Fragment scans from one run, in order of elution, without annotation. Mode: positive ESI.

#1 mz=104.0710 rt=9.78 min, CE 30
mz = { 60.0814, 58.0658, 104.0709 };
intensity = { 100, 71, 13 };

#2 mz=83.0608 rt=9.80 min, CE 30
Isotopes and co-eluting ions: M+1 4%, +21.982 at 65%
mz = { 83.0609, 56.0501 };
intensity = { 100, 4 };

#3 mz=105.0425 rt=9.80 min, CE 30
mz = { 61.0848, 60.0814, 59.0691, 58.0658 };
intensity = { 100, 72, 54, 22 };

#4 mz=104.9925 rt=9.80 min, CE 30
mz = { 61.0848, 60.0814, 59.0691, 58.0657, 61.0785 };
intensity = { 100, 79, 52, 16, 14 };

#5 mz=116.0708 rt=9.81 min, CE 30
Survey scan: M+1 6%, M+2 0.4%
mz = { 70.0658, 116.0708 };
intensity = { 100, 31 };

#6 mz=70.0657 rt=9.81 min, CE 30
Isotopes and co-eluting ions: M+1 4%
mz = { 70.0658, 68.0501 };
intensity = { 100, 2 };

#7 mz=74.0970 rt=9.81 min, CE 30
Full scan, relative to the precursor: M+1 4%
mz = { 74.0970, 56.0501, 58.0658, 59.0736, 57.0341, 57.0453 };
intensity = { 100, 6, 3, 3, 3, 1 };

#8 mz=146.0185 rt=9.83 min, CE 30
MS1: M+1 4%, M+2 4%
mz = { 121.9660, 100.0759, 114.0918, 128.0706, 122.9693, 123.9645, 87.0447, 84.0810, 128.1067 };
intensity = { 100, 61, 60, 60, 56, 50, 47, 47, 43 };

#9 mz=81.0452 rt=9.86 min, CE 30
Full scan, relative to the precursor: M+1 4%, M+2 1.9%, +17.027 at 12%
mz = { 81.0452, 54.0345, 53.0392 };
intensity = { 100, 37, 2 };

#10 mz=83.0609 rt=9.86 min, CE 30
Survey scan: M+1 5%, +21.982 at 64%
mz = { 83.0609, 56.0501 };
intensity = { 100, 4 };

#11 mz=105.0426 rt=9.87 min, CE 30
mz = { 61.0848, 60.0814, 59.0691, 61.0112, 58.0658, 87.0267 };
intensity = { 100, 82, 34, 18, 16, 4 };

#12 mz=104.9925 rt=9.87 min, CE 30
mz = { 61.0848, 60.0814, 59.0691, 61.0113, 58.0658, 87.0268 };
intensity = { 100, 72, 29, 15, 14, 7 };

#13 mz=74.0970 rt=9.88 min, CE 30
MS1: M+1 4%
mz = { 74.0970, 56.0501, 59.0736, 57.0341, 58.0658, 57.0454 };
intensity = { 100, 5, 3, 3, 2, 1 };

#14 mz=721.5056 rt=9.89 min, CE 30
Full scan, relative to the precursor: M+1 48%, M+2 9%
mz = { 59.0611 };
intensity = { 100 };

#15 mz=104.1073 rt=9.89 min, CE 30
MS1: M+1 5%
mz = { 104.1073, 60.0814, 58.0658 };
intensity = { 100, 26, 6 };

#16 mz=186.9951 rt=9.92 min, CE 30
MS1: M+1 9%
mz = { 104.9926, 141.1022 };
intensity = { 100, 4 };

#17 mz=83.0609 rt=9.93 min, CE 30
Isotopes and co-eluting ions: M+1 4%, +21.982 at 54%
mz = { 83.0609, 56.0502 };
intensity = { 100, 4 };

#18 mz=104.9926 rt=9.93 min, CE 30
mz = { 61.0848, 60.0814, 61.0113, 59.0691, 58.0658, 87.0267, 88.0761, 70.0657 };
intensity = { 100, 81, 28, 19, 10, 9, 6, 4 };

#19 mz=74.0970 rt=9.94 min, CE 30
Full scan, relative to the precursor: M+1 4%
mz = { 74.0970, 56.0501, 57.0341, 58.0658, 59.0736, 57.0453 };
intensity = { 100, 5, 2, 2, 2, 1 };

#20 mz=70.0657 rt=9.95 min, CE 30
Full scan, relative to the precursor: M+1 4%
mz = { 70.0658, 68.0501, 55.0423, 53.0393 };
intensity = { 100, 5, 3, 1 };

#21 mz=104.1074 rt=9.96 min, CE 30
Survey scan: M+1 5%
mz = { 104.1073, 60.0814, 58.0658 };
intensity = { 100, 24, 4 };

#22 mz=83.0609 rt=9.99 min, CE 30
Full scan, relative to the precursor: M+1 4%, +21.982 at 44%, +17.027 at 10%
mz = { 83.0609, 56.0501 };
intensity = { 100, 3 };

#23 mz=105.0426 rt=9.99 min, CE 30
mz = { 61.0848, 60.0814, 59.0691, 70.0657, 61.0784, 88.0760, 61.0113, 58.0657 };
intensity = { 100, 73, 23, 16, 15, 15, 14, 12 };

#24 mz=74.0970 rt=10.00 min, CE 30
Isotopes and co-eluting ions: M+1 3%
mz = { 74.0970, 56.0501, 57.0341, 58.0658, 59.0736, 57.0454 };
intensity = { 100, 6, 2, 2, 2, 1 };

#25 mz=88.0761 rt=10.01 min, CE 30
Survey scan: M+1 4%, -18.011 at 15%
mz = { 70.0657, 88.0762 };
intensity = { 100, 82 };

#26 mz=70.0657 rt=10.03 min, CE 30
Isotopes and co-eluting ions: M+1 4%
mz = { 70.0658, 68.0501, 55.0423, 53.0392 };
intensity = { 100, 5, 4, 1 };

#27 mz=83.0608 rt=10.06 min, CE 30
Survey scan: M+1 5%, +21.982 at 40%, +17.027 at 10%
mz = { 83.0609, 56.0502 };
intensity = { 100, 4 };

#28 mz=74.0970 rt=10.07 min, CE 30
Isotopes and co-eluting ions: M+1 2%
mz = { 74.0970, 56.0501, 57.0341, 58.0658, 59.0736, 57.0453, 70.0657 };
intensity = { 100, 8, 3, 2, 2, 1, 1 };

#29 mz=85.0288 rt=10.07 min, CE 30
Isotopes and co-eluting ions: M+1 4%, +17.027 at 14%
mz = { 85.0289, 57.0341, 68.0500 };
intensity = { 100, 12, 1 };

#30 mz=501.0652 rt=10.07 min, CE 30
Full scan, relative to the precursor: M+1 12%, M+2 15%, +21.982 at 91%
mz = { 126.0220, 251.0363 };
intensity = { 100, 26 };

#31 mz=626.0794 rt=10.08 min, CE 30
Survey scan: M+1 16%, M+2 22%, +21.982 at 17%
mz = { 251.0363, 126.0220 };
intensity = { 100, 81 };

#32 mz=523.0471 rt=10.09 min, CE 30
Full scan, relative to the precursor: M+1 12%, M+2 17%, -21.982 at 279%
mz = { 148.0038, 273.0184 };
intensity = { 100, 9 };

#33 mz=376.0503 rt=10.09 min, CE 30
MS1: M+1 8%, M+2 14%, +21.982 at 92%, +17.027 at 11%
mz = { 126.0221 };
intensity = { 100 };

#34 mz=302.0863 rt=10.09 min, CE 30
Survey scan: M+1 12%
mz = { 126.0551 };
intensity = { 100 };

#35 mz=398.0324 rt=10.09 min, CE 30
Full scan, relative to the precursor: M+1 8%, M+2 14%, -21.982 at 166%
mz = { 148.0037, 291.0158 };
intensity = { 100, 4 };

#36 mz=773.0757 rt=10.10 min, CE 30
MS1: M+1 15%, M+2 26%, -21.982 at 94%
mz = { 273.0181, 148.0036, 398.0327 };
intensity = { 100, 47, 36 };

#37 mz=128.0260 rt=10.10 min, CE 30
mz = { 110.0074, 128.0257, 108.0116, 110.9913 };
intensity = { 100, 26, 4, 4 };

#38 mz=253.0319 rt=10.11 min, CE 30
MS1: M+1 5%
mz = { 126.0220, 128.0178, 128.0257 };
intensity = { 100, 88, 12 };

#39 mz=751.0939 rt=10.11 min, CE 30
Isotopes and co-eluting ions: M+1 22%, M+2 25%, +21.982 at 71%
mz = { 251.0363, 126.0219, 376.0506 };
intensity = { 100, 34, 5 };

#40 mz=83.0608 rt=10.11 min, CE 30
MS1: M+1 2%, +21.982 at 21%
mz = { 83.0609, 56.0501, 58.9188, 56.0875 };
intensity = { 100, 5, 1, 1 };

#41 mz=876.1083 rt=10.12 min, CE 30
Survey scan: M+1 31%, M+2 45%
mz = { 251.0363, 126.0219, 376.0507 };
intensity = { 100, 23, 15 };

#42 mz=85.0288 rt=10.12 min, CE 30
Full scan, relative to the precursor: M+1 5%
mz = { 85.0289, 57.0342 };
intensity = { 100, 12 };

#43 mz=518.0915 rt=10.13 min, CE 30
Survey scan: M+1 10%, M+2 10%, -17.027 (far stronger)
mz = { 126.0220, 251.0364 };
intensity = { 100, 81 };

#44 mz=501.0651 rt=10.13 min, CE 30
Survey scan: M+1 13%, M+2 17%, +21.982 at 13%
mz = { 126.0220, 251.0363 };
intensity = { 100, 24 };

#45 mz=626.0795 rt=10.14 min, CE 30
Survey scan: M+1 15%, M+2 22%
mz = { 251.0363, 126.0220 };
intensity = { 100, 85 };

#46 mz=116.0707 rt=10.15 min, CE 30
mz = { 70.0657, 116.0707 };
intensity = { 100, 29 };

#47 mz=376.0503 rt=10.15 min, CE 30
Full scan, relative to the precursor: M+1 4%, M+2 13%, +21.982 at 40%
mz = { 126.0220 };
intensity = { 100 };

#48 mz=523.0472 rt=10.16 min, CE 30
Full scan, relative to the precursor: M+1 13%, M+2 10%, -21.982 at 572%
mz = { 148.0038, 273.0182 };
intensity = { 100, 8 };

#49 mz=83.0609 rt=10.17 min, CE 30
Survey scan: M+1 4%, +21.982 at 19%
mz = { 83.0609, 56.0501, 51.9516, 75.0434 };
intensity = { 100, 3, 1, 1 };

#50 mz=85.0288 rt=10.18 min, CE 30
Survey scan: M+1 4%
mz = { 85.0289, 57.0341 };
intensity = { 100, 11 };

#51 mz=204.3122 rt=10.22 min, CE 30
mz = { 85.0289, 145.0494, 60.0814, 144.1018 };
intensity = { 100, 27, 18, 5 };

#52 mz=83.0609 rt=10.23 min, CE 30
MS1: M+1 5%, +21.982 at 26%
mz = { 83.0609, 56.0501 };
intensity = { 100, 4 };

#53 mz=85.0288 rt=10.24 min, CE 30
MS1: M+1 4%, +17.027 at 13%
mz = { 85.0289, 57.0341 };
intensity = { 100, 13 };

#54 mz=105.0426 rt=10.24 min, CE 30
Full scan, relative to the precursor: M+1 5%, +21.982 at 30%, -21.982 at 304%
mz = { 61.0848, 60.0814, 59.0691, 58.0656 };
intensity = { 100, 67, 14, 11 };

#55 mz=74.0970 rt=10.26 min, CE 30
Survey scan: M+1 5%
mz = { 74.0970, 56.0502, 57.0342, 59.0736, 58.0658, 57.0454, 70.0657 };
intensity = { 100, 10, 4, 1, 1, 1, 1 };

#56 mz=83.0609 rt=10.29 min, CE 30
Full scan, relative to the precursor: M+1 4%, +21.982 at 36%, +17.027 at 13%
mz = { 83.0609, 56.0501 };
intensity = { 100, 3 };

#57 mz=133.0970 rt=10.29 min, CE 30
mz = { 87.0639, 69.0534, 86.0605, 115.0948, 97.0845, 71.0690, 68.0501, 72.0529 };
intensity = { 100, 27, 26, 14, 11, 7, 7, 5 };

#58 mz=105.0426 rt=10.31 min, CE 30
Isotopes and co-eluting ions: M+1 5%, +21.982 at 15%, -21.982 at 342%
mz = { 61.0848, 60.0814, 59.0691, 61.0784, 58.0657 };
intensity = { 100, 75, 19, 14, 11 };

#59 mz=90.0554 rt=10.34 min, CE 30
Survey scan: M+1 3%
mz = { 72.0814, 90.0554, 58.0657, 70.0657, 73.0891 };
intensity = { 100, 91, 11, 7, 4 };

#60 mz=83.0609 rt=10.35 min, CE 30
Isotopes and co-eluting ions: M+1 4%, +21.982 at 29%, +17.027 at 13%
mz = { 83.0609, 56.0501 };
intensity = { 100, 2 };

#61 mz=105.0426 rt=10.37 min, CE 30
mz = { 61.0848, 60.0815, 87.0639, 59.0691, 58.0658, 58.0375, 85.8878, 96.9549 };
intensity = { 100, 70, 37, 15, 12, 12, 5, 4 };

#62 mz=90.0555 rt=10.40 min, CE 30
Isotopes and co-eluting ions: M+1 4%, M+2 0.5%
mz = { 90.0554, 72.0813, 53.9092 };
intensity = { 100, 9, 4 };

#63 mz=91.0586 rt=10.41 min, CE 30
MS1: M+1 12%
mz = { 91.0586, 91.0546, 73.0846, 73.0402, 65.0392 };
intensity = { 100, 58, 17, 14, 7 };

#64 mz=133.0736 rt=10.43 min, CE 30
mz = { 91.0588, 90.0554, 133.0739 };
intensity = { 100, 55, 23 };

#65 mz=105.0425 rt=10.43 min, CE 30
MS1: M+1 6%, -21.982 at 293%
mz = { 61.0848, 60.0814, 59.0691, 58.0657, 87.0727 };
intensity = { 100, 73, 17, 15, 4 };

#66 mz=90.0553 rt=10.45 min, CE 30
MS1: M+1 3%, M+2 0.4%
mz = { 90.0554, 72.0813, 58.0658, 63.0391, 74.9092 };
intensity = { 100, 76, 10, 4, 4 };

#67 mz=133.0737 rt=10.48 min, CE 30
mz = { 91.0587, 90.0554, 133.0737, 91.0524, 88.0590 };
intensity = { 100, 52, 21, 13, 5 };

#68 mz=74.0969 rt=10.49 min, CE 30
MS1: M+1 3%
mz = { 74.0970, 56.0501, 57.0341, 57.0454, 59.0736, 58.0657, 70.0657 };
intensity = { 100, 16, 7, 2, 1, 1, 1 };

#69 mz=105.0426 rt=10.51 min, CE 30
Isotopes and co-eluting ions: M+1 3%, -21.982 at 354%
mz = { 61.0847, 60.0814, 58.0657, 59.0691 };
intensity = { 100, 64, 13, 11 };

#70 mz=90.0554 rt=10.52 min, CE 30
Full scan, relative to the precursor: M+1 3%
mz = { 72.0814, 90.0554, 58.0658, 70.0657, 73.0891 };
intensity = { 100, 51, 17, 10, 7 };

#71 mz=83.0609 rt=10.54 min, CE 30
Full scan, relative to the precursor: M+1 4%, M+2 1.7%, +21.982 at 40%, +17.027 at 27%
mz = { 83.0609, 56.0501, 55.0296, 54.0345, 55.0549 };
intensity = { 100, 5, 1, 1, 1 };

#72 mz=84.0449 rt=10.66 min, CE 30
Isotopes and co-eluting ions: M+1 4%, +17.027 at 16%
mz = { 84.0449, 56.0502 };
intensity = { 100, 40 };

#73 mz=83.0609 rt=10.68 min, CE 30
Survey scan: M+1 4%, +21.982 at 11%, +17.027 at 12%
mz = { 83.0609, 56.0502, 54.0346, 50.9634 };
intensity = { 100, 9, 1, 1 };

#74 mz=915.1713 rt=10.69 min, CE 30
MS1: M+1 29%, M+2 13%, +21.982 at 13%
mz = { 179.0484, 162.0219, 308.0908, 233.0589, 76.0221, 130.0499, 245.0589, 291.0642, 144.0113, 204.0865 };
intensity = { 100, 45, 39, 32, 22, 6, 5, 5, 4, 4 };

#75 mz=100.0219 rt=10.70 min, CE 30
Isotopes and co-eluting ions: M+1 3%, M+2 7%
mz = { 100.0219, 58.9957, 83.0609, 56.0501 };
intensity = { 100, 12, 10, 1 };

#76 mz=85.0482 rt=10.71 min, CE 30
mz = { 85.0483, 57.0535, 56.0502, 54.0062 };
intensity = { 100, 31, 11, 2 };

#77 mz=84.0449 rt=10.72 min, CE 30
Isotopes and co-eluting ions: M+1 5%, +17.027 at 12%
mz = { 84.0450, 56.0502 };
intensity = { 100, 39 };

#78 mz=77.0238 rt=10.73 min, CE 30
mz = { 59.9990, 77.0255, 51.4096, 68.2296, 61.1109, 73.9608 };
intensity = { 100, 54, 45, 42, 42, 41 };

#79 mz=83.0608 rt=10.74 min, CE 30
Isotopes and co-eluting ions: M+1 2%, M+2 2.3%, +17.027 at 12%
mz = { 83.0609, 56.0502, 66.0344, 54.0345 };
intensity = { 100, 23, 2, 1 };

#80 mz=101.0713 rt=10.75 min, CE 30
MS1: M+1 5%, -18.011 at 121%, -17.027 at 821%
mz = { 84.0449, 101.0713, 56.0502, 83.0609 };
intensity = { 100, 36, 24, 6 };

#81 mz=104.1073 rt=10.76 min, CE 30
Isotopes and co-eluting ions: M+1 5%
mz = { 104.1074, 60.0815, 58.0658 };
intensity = { 100, 28, 5 };

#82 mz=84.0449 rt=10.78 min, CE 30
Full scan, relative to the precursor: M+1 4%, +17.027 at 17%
mz = { 84.0449, 56.0502 };
intensity = { 100, 41 };

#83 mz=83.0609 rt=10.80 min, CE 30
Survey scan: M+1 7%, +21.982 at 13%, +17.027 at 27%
mz = { 83.0609, 56.0501, 66.0344 };
intensity = { 100, 24, 2 };

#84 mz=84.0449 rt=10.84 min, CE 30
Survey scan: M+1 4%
mz = { 84.0450, 56.0502 };
intensity = { 100, 37 };

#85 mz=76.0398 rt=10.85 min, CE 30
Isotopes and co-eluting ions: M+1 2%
mz = { 58.0658, 76.0399, 59.0736, 58.9957 };
intensity = { 100, 79, 52, 16 };

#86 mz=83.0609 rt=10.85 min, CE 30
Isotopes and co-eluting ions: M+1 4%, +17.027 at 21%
mz = { 83.0609, 56.0502, 66.0344, 55.0298 };
intensity = { 100, 12, 1, 1 };

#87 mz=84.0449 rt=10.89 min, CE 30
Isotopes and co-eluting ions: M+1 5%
mz = { 84.0449, 56.0502 };
intensity = { 100, 41 };

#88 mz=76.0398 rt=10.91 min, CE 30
mz = { 58.0658, 59.0736, 76.0399, 58.9957 };
intensity = { 100, 71, 20, 4 };

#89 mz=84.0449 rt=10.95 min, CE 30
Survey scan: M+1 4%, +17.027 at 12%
mz = { 84.0449, 56.0502 };
intensity = { 100, 39 };

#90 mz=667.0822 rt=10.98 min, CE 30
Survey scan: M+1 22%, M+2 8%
mz = { 136.0617, 348.0698 };
intensity = { 100, 24 };

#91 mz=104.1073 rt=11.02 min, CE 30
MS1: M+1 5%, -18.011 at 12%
mz = { 104.1073, 60.0814, 58.0657 };
intensity = { 100, 27, 5 };

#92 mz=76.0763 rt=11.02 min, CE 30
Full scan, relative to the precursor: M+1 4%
mz = { 59.0736, 58.0658, 76.0762 };
intensity = { 100, 98, 50 };

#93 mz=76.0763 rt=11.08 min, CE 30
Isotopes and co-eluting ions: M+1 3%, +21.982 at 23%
mz = { 59.0736, 58.0658, 76.0762 };
intensity = { 100, 90, 47 };

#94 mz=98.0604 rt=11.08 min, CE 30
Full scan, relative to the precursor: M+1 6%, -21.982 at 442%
mz = { 55.0185, 98.0604, 70.0657, 55.0549 };
intensity = { 100, 42, 25, 6 };

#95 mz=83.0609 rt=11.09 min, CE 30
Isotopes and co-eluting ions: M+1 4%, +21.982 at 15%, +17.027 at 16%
mz = { 83.0609, 56.0501, 55.0297 };
intensity = { 100, 7, 1 };

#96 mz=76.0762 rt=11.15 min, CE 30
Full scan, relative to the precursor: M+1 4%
mz = { 59.0737, 58.0659, 76.0763 };
intensity = { 100, 88, 46 };

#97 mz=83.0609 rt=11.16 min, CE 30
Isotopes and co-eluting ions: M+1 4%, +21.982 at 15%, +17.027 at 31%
mz = { 83.0609, 56.0501, 55.0297, 68.0455, 54.0344 };
intensity = { 100, 7, 1, 1, 1 };

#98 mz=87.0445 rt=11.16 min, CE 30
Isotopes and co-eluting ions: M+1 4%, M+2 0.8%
mz = { 87.0445, 70.0657, 69.0341 };
intensity = { 100, 1, 1 };

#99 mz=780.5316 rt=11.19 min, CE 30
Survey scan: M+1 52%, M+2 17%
mz = { 118.0864, 87.0445, 100.0760 };
intensity = { 100, 17, 12 };

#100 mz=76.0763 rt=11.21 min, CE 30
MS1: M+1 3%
mz = { 59.0736, 58.0658, 76.0762 };
intensity = { 100, 91, 47 };

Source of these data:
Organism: Mus musculus
Acquired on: Thermo Q Exactive HF-X Orbitrap
Study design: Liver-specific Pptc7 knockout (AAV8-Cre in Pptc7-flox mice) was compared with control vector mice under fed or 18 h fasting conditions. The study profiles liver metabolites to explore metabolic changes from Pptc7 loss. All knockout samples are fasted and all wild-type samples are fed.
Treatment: fed (control)
Material: Liver
Genotype: wild type
Method: HILIC positive mode
Extract: acetonitrile/methanol/water 4/4/2
Project: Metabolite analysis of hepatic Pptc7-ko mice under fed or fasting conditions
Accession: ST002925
